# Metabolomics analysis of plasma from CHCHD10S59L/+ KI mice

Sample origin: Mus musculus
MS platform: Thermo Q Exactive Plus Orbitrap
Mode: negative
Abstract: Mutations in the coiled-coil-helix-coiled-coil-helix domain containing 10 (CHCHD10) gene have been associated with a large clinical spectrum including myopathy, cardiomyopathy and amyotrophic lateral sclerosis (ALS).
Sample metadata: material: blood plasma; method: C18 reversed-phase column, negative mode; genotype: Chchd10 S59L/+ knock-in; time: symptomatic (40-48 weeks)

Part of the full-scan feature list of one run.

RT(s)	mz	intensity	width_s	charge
124	247.963	2.2e6	5	1
130	347.040	2.4e6	11	1
139	103.039	1.5e7	7	1
148	96.959	5.0e7	57	-
148	241.883	2.5e6	53	-
148	98.955	2.5e6	52	-
151	130.086	2.4e6	13	-
151	292.141	3.2e6	13	1
177	131.034	2.8e6	5	-
203	164.071	1.0e7	6	1
222	207.931	3.1e6	310	-
255	235.926	4.2e6	400	-
269	144.066	2.5e7	6	1
273	283.069	3.0e6	4	1
301	326.125	4.5e6	5	1
301	164.071	1.6e6	5	1
309	241.083	1.9e6	3	1
309	287.089	1.4e6	3	1
316	203.082	2.4e7	4	1
316	348.005	1.4e6	4	1
317	271.071	3.0e6	4	1
321	194.045	8.0e6	4	1
326	117.055	1.2e7	7	-
340	218.103	7.0e6	3	1
346	202.108	1.2e6	3	1
349	144.066	2.8e6	4	1
349	365.136	2.5e6	4	1
354	115.039	3.2e6	11	-
358	137.023	3.9e6	4	1
360	287.017	3.7e6	3	1
362	181.050	9.9e6	4	1
371	208.061	1.8e6	3	1
378	145.050	6.1e6	61	1
378	156.066	1.9e6	4	1
381	158.081	2.6e6	5	1
388	190.054	1.2e6	4	1
390	259.130	2.0e6	3	1
395	158.081	1.0e7	4	1
407	138.055	7.8e6	3	1
413	216.981	1.4e6	9	1
414	121.028	8.4e6	4	1
421	158.081	1.0e7	4	1
426	188.986	1.4e7	11	-
427	178.050	1.0e8	4	1
427	246.038	6.8e6	5	1
427	134.060	6.3e6	4	1
427	379.092	1.9e6	3	1
429	200.092	2.1e6	9	1
439	172.097	1.9e7	3	1
439	240.085	1.3e6	3	1
448	230.997	3.8e6	6	-
453	159.065	3.9e6	26	1
458	172.040	2.4e6	4	1
466	327.073	2.9e6	4	1
466	192.066	6.0e6	4	1
474	158.081	2.9e6	4	1
475	336.073	1.2e6	4	1
475	172.991	5.0e7	9	1
478	241.119	1.9e6	3	1
479	131.070	5.1e6	17	1
485	290.173	8.4e6	5	1
485	276.157	1.9e6	5	1
485	280.144	1.5e6	6	-
487	158.081	5.6e6	4	1
489	213.998	1.5e6	10	-
489	212.002	3.4e7	9	-
490	213.005	2.9e6	9	-
490	279.990	1.6e6	10	-
497	293.118	4.0e6	4	1
501	309.107	1.2e6	3	1
502	241.119	8.1e6	3	1
502	172.097	1.9e6	3	1
512	192.066	5.5e6	3	1
512	208.061	1.3e6	3	1
513	240.085	1.3e6	3	1
513	172.097	1.1e7	3	1
513	221.947	2.0e6	140	1
513	130.086	1.4e6	3	1
515	174.955	5.4e6	90	-
518	99.925	1.2e6	37	-
518	115.920	1.4e7	132	-
518	231.077	2.8e6	4	1
518	208.095	2.7e6	5	-
518	142.123	1.7e6	3	1
518	117.928	1.7e6	492	1
518	186.113	8.2e8	3	1
518	254.101	3.2e7	5	1
518	286.039	1.5e7	3	1
518	125.096	1.0e7	3	1
518	373.235	8.9e6	3	1
518	222.090	3.6e6	3	1
518	134.894	1.5e6	3	-
518	456.158	1.3e6	2	1
519	204.066	3.7e6	6	1
519	244.072	3.0e6	4	1
519	187.110	2.1e6	4	-
519	457.188	1.7e6	3	1
519	395.217	1.5e7	3	1
519	463.204	2.7e6	3	1
519	165.055	1.4e6	9	-
